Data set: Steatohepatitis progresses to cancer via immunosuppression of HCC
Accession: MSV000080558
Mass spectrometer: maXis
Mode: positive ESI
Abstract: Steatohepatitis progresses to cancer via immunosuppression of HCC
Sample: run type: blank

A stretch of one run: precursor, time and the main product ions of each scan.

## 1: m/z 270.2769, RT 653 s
270.2744 (100), 184.8835 (26), 246.1454 (15), 124.0873 (15), 206.9492 (14), 97.1010 (12), 80.9482 (12), 141.9855 (10), 117.9572 (10), 134.9880 (10), 254.7398 (9), 170.9783 (9), 95.0109 (9), 237.0327 (9), 263.2125 (6), 240.1553 (6), 253.2367 (5)

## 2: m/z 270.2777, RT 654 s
270.2752 (100), 135.0000 (20), 184.8874 (8), 166.9832 (7), 225.1528 (7), 265.2253 (7), 207.0751 (6), 186.9469 (5)

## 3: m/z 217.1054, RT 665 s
217.1027 (100), 171.9442 (17), 133.9297 (14), 192.9157 (14), 215.1194 (13), 117.9578 (12), 174.9573 (12), 90.9755 (11), 135.9187 (10), 153.9357 (9), 116.9717 (9), 194.9638 (9), 97.9932 (6)

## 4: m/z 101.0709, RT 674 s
101.0711 (100), 98.0078 (5)

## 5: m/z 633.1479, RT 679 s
633.1508 (100), 373.1021 (13), 357.0640 (11), 225.0427 (9), 356.0688 (8), 371.1042 (7), 447.1224 (7), 224.0647 (6), 374.0903 (6), 301.0611 (6), 372.1004 (6), 223.0637 (5), 300.0673 (5), 299.0577 (4), 286.0092 (4), 355.0629 (4), 266.9943 (4), 308.1525 (4), 431.0817 (4), 207.0298 (3), 360.0266 (3), 358.0610 (3)

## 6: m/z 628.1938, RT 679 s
371.0965 (100), 355.0683 (73), 372.1005 (48), 299.0587 (43), 223.0622 (41), 373.0987 (37), 225.0396 (32), 445.1273 (25), 285.0065 (23), 356.0694 (22), 149.0436 (18), 224.0640 (17), 281.0518 (17), 359.0276 (14), 207.0296 (14), 167.0552 (13), 227.0230 (12), 283.0309 (12), 447.1170 (11), 286.0064 (10), 346.0022 (8), 300.0665 (8)

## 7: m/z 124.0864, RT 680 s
124.0852 (100), 78.0348 (2), 81.0437 (1), 106.0632 (1)

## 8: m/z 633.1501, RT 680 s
633.1503 (100), 373.0905 (18), 357.0690 (10), 372.1016 (9), 299.0599 (9), 358.0681 (9), 356.0715 (6), 225.0535 (6), 223.0637 (5), 226.0434 (5), 227.0400 (5), 447.1148 (5), 374.1092 (5), 360.0341 (4), 268.9787 (4), 175.0292 (4), 266.9999 (4), 375.0638 (4), 167.0493 (4), 297.0875 (4), 285.0157 (4), 371.0917 (4)

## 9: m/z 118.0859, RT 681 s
118.0854 (100), 115.5248 (14)

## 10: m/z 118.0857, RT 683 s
118.0859 (100), 117.9628 (15), 118.3448 (4)

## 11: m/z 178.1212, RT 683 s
178.1203 (100), 135.9275 (14), 153.9369 (11), 137.9205 (9), 118.0861 (9), 119.0460 (6), 155.9603 (6), 166.9892 (6), 91.0559 (5)

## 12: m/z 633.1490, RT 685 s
633.1522 (100), 373.1018 (13), 299.0707 (8), 356.0744 (5), 83.0861 (5), 300.8250 (5), 374.0996 (5), 204.0820 (5), 241.1170 (5), 371.9136 (5), 437.7338 (5), 286.0489 (5), 150.9271 (4), 251.1498 (4), 450.1293 (4), 564.1830 (4), 380.2762 (4), 269.1439 (4), 281.0439 (4), 313.2694 (4), 629.5282 (4), 629.6718 (4)

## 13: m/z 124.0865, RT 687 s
124.0863 (100), 83.0616 (6)

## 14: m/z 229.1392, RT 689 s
229.1368 (100), 178.0950 (16), 166.0888 (15), 211.1236 (11), 166.9841 (9), 145.9508 (8), 184.8899 (8), 186.9577 (7), 99.0828 (7), 208.1182 (6)

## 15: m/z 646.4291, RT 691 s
646.4280 (100), 271.1545 (13), 231.0231 (11), 291.9222 (11), 323.8907 (11), 352.7980 (11), 538.6509 (11), 520.5424 (10), 252.8719 (9), 644.4344 (9), 346.7846 (9), 362.1517 (8), 448.7071 (8), 555.6922 (8), 625.5767 (8), 161.1133 (8), 189.0896 (8), 284.1565 (8), 232.1806 (7), 458.7506 (7), 586.3943 (7), 305.1695 (7)

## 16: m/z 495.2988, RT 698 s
495.2977 (100), 237.1058 (4), 452.7421 (3), 486.2358 (3), 184.0712 (3), 325.8985 (2), 284.8053 (2), 280.9378 (2), 265.2512 (2), 285.8081 (2), 243.8442 (2), 135.0095 (2), 243.1962 (2), 184.8899 (2), 206.8368 (2), 339.1729 (2), 169.9854 (2), 254.9951 (2), 381.8961 (2), 382.7646 (2), 415.7285 (2), 485.3910 (2)

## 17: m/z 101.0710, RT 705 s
101.0709 (100), 98.0076 (10)

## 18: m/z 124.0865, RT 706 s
124.0863 (100), 96.0591 (3)

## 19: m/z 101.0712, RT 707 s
101.0720 (100), 98.0094 (4)

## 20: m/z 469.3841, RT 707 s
469.3845 (100), 467.5368 (17), 466.5284 (16), 299.2521 (10), 302.8224 (8), 285.8187 (5), 98.9241 (5), 300.9889 (5), 162.9086 (4), 429.0297 (4), 359.2875 (4), 380.7864 (4), 284.8055 (4), 302.0157 (4), 287.9343 (3), 132.9868 (3), 467.2434 (3), 197.0809 (3), 431.0043 (3), 171.0141 (3), 324.1970 (2), 342.7740 (2)

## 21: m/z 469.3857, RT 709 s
469.3822 (100), 467.5396 (32), 466.5361 (27), 284.8102 (8), 207.0144 (6), 141.9978 (6), 302.8243 (6), 302.7959 (5), 350.7262 (5), 327.8203 (5), 466.4557 (4), 403.8097 (4), 453.2659 (4), 467.7952 (4), 286.9761 (4), 164.9800 (4), 190.8988 (4), 417.0400 (4), 467.3558 (4), 467.3975 (4), 162.8663 (4), 186.1385 (4)

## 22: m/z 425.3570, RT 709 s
425.3584 (100), 384.7403 (10), 284.8100 (10), 285.8148 (8), 197.9742 (8), 184.8885 (6), 267.9885 (6), 90.9792 (6), 266.9454 (5), 178.8937 (5), 404.7402 (5), 190.9020 (5), 375.8129 (5), 242.0049 (5), 363.1296 (5), 386.7830 (5), 125.0293 (4), 395.2446 (4), 419.2539 (4), 189.0062 (4), 252.8699 (4), 260.8532 (4)

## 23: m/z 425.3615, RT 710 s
425.3572 (100), 284.8120 (12), 184.8885 (7), 83.0873 (6), 282.8364 (6), 80.9471 (5), 183.0308 (5), 162.9065 (4), 370.0493 (4), 137.1354 (3), 373.8128 (3), 174.9071 (3), 218.9162 (3), 158.9695 (3), 302.7975 (3), 90.9789 (3), 340.1827 (3), 176.0753 (2), 285.8163 (2), 345.1979 (2), 364.8379 (2), 381.7528 (2)

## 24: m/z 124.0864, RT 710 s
124.0865 (100), 83.0615 (2)

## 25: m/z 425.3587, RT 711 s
425.3636 (100), 162.0500 (13), 184.8925 (9), 285.1070 (9), 285.8043 (9), 379.8358 (8), 295.2994 (8), 423.2293 (8), 315.0736 (7), 362.8180 (6), 150.9737 (6), 214.9395 (6), 218.1449 (6), 335.8211 (6), 360.7778 (6), 137.0778 (6), 185.8909 (6), 302.7968 (6), 344.1956 (6), 305.9787 (5), 391.8055 (5), 384.7447 (4)

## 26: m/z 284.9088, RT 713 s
261.8913 (100), 238.8736 (49), 279.9031 (40), 233.8983 (39), 216.8852 (37), 180.2013 (33), 263.8988 (32), 262.8943 (31), 85.1018 (28), 283.1945 (25), 283.2682 (24), 202.8651 (22), 177.8682 (20), 210.8842 (19), 283.1627 (18), 254.9011 (17), 259.8613 (17), 116.9716 (15), 256.8820 (15), 228.8905 (14), 240.8752 (14), 90.9808 (14)

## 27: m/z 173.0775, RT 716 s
173.0784 (100), 130.0596 (20), 114.0740 (10)

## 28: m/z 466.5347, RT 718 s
466.5334 (100), 334.1661 (6), 343.9243 (5), 201.0503 (5), 80.9479 (5), 402.7477 (4), 309.9939 (4), 83.0905 (4), 133.0995 (4), 300.0518 (4), 303.8175 (4), 318.8201 (4), 446.7147 (4), 245.8943 (3), 292.9612 (3), 255.0381 (3), 290.9750 (3), 360.7547 (3), 175.0148 (3), 397.2607 (3), 424.6994 (3), 338.1549 (3)

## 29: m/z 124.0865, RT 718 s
124.0864 (100), 84.0441 (2)

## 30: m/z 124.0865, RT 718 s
124.0865 (100), 124.0383 (19), 123.0932 (10), 123.9610 (2), 123.0381 (1)
